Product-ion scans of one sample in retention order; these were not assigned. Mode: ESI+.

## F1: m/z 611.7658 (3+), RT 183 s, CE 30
<pre>
133.0852:100%
309.6521:43%
316.8190:40%
177.0884:38%
212.2367:37%
174.0243:36%
147.1007:34%
157.0885:34%
255.8470:34%
161.9540:30%
137.8699:29%
131.5718:28%
</pre>

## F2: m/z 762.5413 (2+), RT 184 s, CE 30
<pre>
133.0858:100%
147.1011:89%
159.1377:49%
203.1635:43%
145.1218:40%
933.1051:32%
131.1068:31%
484.1827:29%
483.1964:28%
315.0381:28%
168.9136:26%
217.3715:26%
300.1228:26%
</pre>

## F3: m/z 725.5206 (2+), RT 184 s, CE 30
<pre>
133.0853:100%
103.0749:73%
145.1226:61%
383.1608:59%
203.1635:55%
129.9065:52%
116.8898:47%
</pre>

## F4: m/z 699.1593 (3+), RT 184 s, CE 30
<pre>
481.0669:100%
217.2287:73%
145.1212:67%
198.4866:65%
151.1943:60%
159.1367:59%
</pre>

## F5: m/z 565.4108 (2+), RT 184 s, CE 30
<pre>
89.0595:100%
133.0851:44%
103.0753:33%
101.0956:28%
639.5849:21%
394.8978:21%
505.6364:21%
163.6880:20%
734.7995:19%
177.1130:18%
183.5836:18%
178.1042:17%
449.2544:17%
145.1219:17%
92.0092:17%
88.0848:17%
147.1016:17%
111.9567:16%
125.3041:15%
97.1014:15%
</pre>

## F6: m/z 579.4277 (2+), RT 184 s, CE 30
<pre>
89.0596:100%
92.0087:93%
103.0754:61%
145.1221:54%
147.1019:47%
159.1379:45%
133.0859:44%
296.8144:31%
500.6789:30%
250.0437:28%
292.3846:28%
</pre>

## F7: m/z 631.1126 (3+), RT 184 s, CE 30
<pre>
133.0847:100%
159.1370:68%
147.1001:50%
1698.1688:47%
145.1212:46%
659.5043:39%
177.1109:34%
191.1263:32%
485.5356:31%
327.0706:29%
255.0766:26%
235.2791:23%
226.3420:22%
</pre>

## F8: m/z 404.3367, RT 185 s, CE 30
<pre>
135.1162:100%
92.0100:93%
349.7344:78%
355.8810:75%
95.0857:72%
145.0307:70%
74.9125:62%
</pre>

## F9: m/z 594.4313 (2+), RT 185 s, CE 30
<pre>
89.0595:100%
92.0107:92%
133.0854:43%
147.1015:40%
159.1377:37%
103.0754:36%
101.0960:33%
955.2559:31%
101.0589:29%
145.1218:28%
212.7168:28%
1082.7141:27%
165.9003:25%
237.1901:23%
115.1110:22%
</pre>

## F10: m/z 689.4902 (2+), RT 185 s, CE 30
<pre>
133.0858:100%
103.0750:69%
147.1016:54%
159.1375:50%
145.1218:49%
191.1285:35%
131.1067:34%
101.0591:33%
117.0907:30%
1294.1689:27%
232.3023:25%
309.1978:23%
441.3327:22%
133.7518:22%
123.9499:21%
</pre>

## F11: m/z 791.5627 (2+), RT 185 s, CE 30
<pre>
133.0850:100%
1252.7689:57%
849.7841:54%
145.1210:54%
282.7835:53%
159.1368:53%
567.2397:52%
670.7191:50%
623.6446:50%
581.1089:48%
847.4107:48%
707.1585:48%
177.1109:47%
349.0309:44%
374.5720:44%
214.9902:41%
360.7559:40%
191.1271:40%
147.1006:38%
193.2051:36%
194.2034:34%
115.0741:32%
168.0278:31%
235.0464:31%
117.0908:30%
131.1055:27%
</pre>

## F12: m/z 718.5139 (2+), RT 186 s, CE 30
<pre>
103.0749:100%
133.0858:95%
159.1378:93%
145.1220:79%
957.7756:45%
101.0595:39%
177.1131:38%
643.3469:37%
147.1007:36%
117.0910:36%
191.1277:35%
203.1650:34%
101.2796:34%
300.3103:32%
170.6410:31%
224.0539:30%
193.1057:29%
101.3006:27%
103.4705:26%
</pre>

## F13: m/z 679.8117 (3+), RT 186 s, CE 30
<pre>
1110.1030:100%
930.2185:83%
177.1118:74%
836.5156:72%
331.7739:62%
252.5835:55%
147.1009:52%
</pre>

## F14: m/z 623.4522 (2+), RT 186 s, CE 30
<pre>
89.0595:100%
103.0750:59%
1093.5372:30%
92.0105:30%
645.8329:29%
239.6193:28%
1028.2958:28%
481.3510:27%
520.4003:26%
112.7949:26%
123.4465:24%
</pre>

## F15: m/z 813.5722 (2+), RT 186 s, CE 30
<pre>
133.0851:100%
860.2287:61%
589.9717:61%
699.7106:57%
563.9531:57%
145.1219:41%
217.5135:39%
147.1010:38%
130.3399:33%
169.0427:33%
117.9241:29%
</pre>

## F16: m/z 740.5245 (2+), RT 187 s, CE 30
<pre>
133.0863:100%
103.0753:89%
147.1011:63%
145.1220:55%
539.3375:52%
489.4289:52%
159.1379:52%
393.2654:51%
893.0364:48%
395.5908:47%
754.6915:45%
118.6558:37%
</pre>

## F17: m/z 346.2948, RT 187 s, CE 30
<pre>
135.1166:100%
92.0117:64%
191.1798:38%
302.7378:34%
271.7885:33%
88.8847:31%
</pre>

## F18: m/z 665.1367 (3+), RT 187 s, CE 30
<pre>
1388.0869:100%
865.1805:96%
332.7880:86%
506.2545:84%
208.0366:63%
</pre>

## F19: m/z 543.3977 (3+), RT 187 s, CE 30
<pre>
266.8816:100%
1121.7139:92%
581.4301:86%
525.7957:79%
571.6361:78%
177.1101:76%
147.1008:75%
133.0858:72%
305.4816:68%
159.1362:67%
123.5915:45%
136.6695:41%
113.3411:39%
129.8279:37%
112.0287:36%
</pre>

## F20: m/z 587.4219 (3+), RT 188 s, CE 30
<pre>
133.0850:100%
1032.7844:83%
1573.1830:81%
996.0193:76%
983.3884:74%
773.6981:73%
1082.5088:71%
841.9800:70%
951.0963:67%
517.1931:67%
285.7975:55%
159.1375:53%
145.1214:51%
334.0781:49%
147.1000:38%
</pre>

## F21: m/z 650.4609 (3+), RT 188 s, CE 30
<pre>
1938.2404:100%
975.3734:85%
495.2001:84%
369.9349:70%
416.6306:69%
348.1949:65%
173.2653:59%
147.1010:48%
</pre>

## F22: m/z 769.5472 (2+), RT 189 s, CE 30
<pre>
133.0853:100%
1414.5492:60%
147.1009:58%
165.1769:54%
159.1362:52%
281.8855:52%
268.6541:48%
404.2435:47%
139.7166:44%
</pre>

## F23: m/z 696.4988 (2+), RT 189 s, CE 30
<pre>
133.0852:100%
103.0748:82%
1267.1345:63%
355.8841:58%
1004.5449:58%
500.5471:58%
463.0555:55%
239.4615:55%
101.0603:54%
145.3717:52%
134.4084:52%
184.6845:52%
368.4614:52%
234.9131:49%
</pre>

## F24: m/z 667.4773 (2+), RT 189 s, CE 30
<pre>
103.0754:100%
133.0859:97%
1246.5851:80%
1170.0731:65%
338.7295:55%
1214.1410:55%
645.1343:54%
101.0960:53%
147.1023:53%
228.1681:53%
267.0453:53%
197.7712:52%
233.1715:49%
286.5759:47%
174.3071:47%
145.1214:47%
154.7753:42%
</pre>

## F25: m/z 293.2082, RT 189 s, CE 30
<pre>
293.2073:100%
101.0590:9%
234.2744:7%
190.2442:7%
261.7408:6%
58.9523:5%
</pre>

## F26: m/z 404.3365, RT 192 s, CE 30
<pre>
135.1169:100%
106.1413:82%
249.8345:80%
176.0638:79%
</pre>

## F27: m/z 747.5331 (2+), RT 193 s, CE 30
<pre>
147.1009:100%
159.1367:98%
966.9807:94%
735.6063:93%
103.0748:93%
133.0858:92%
865.7198:86%
202.1701:83%
473.2732:83%
307.5091:83%
444.4316:77%
423.5707:76%
207.0356:76%
108.2367:74%
460.9745:72%
351.4401:70%
130.3866:69%
344.5694:69%
</pre>

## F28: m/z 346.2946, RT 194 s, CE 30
<pre>
135.1168:100%
256.2638:95%
346.2949:54%
95.0854:52%
92.0112:43%
153.1266:42%
191.1788:37%
205.2292:31%
102.9124:30%
314.1033:29%
173.0696:28%
151.1470:27%
171.9670:27%
</pre>

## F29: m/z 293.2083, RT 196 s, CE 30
<pre>
293.2080:100%
145.1051:3%
210.0977:2%
275.3419:2%
</pre>

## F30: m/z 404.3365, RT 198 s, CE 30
<pre>
135.1167:100%
225.0304:70%
178.9352:69%
92.0110:61%
120.0170:58%
137.9267:55%
</pre>

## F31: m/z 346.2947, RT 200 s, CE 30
<pre>
256.2638:100%
135.1173:65%
346.2929:49%
109.1016:38%
92.0096:37%
271.7417:33%
82.9989:26%
68.9701:24%
</pre>

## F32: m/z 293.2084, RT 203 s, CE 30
<pre>
293.2073:100%
150.0590:4%
150.0699:3%
75.9862:3%
58.9385:3%
</pre>

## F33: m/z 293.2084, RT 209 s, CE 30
<pre>
293.2077:100%
92.0101:8%
240.2188:7%
195.8438:6%
180.9512:5%
</pre>

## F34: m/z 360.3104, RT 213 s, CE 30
<pre>
135.1168:100%
60.3191:71%
211.3109:70%
121.8473:61%
58.3294:60%
108.2891:60%
87.3505:56%
112.5239:56%
71.8274:56%
53.3851:54%
59.6302:53%
64.9512:51%
50.7883:51%
</pre>

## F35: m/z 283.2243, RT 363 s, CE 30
<pre>
283.2242:100%
105.8026:9%
133.6211:9%
68.1100:8%
132.9296:7%
78.2821:7%
62.9516:7%
50.2749:6%
</pre>

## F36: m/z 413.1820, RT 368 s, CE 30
<pre>
367.1761:100%
301.1396:11%
283.2235:11%
189.0150:4%
370.0835:3%
144.1273:3%
133.0117:3%
321.7213:3%
124.9527:3%
</pre>

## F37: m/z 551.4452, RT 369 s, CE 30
<pre>
551.4417:100%
92.0084:9%
242.9236:8%
194.8766:7%
88.8651:7%
</pre>

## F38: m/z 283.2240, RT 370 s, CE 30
<pre>
283.2237:100%
89.0599:3%
214.8972:3%
58.9688:3%
</pre>

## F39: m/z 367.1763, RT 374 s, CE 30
<pre>
367.1747:100%
124.9520:18%
362.0920:8%
214.0784:8%
92.0109:7%
131.8777:7%
93.0163:7%
62.0426:6%
</pre>

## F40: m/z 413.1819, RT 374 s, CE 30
<pre>
367.1759:100%
283.2222:9%
301.1393:9%
189.0163:5%
124.9521:3%
202.7633:3%
73.8996:2%
74.0896:2%
</pre>

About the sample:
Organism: Mus musculus
Acquired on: Thermo Q Exactive Orbitrap
Time: 96 h
Strain: 3T3-L1
Material: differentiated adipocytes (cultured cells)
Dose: 100 uM
Genotype: Bckdha knockout
Cobalamin: 500 nM
Treatment: iso-FA 16:0[D7] tracer
Dataset: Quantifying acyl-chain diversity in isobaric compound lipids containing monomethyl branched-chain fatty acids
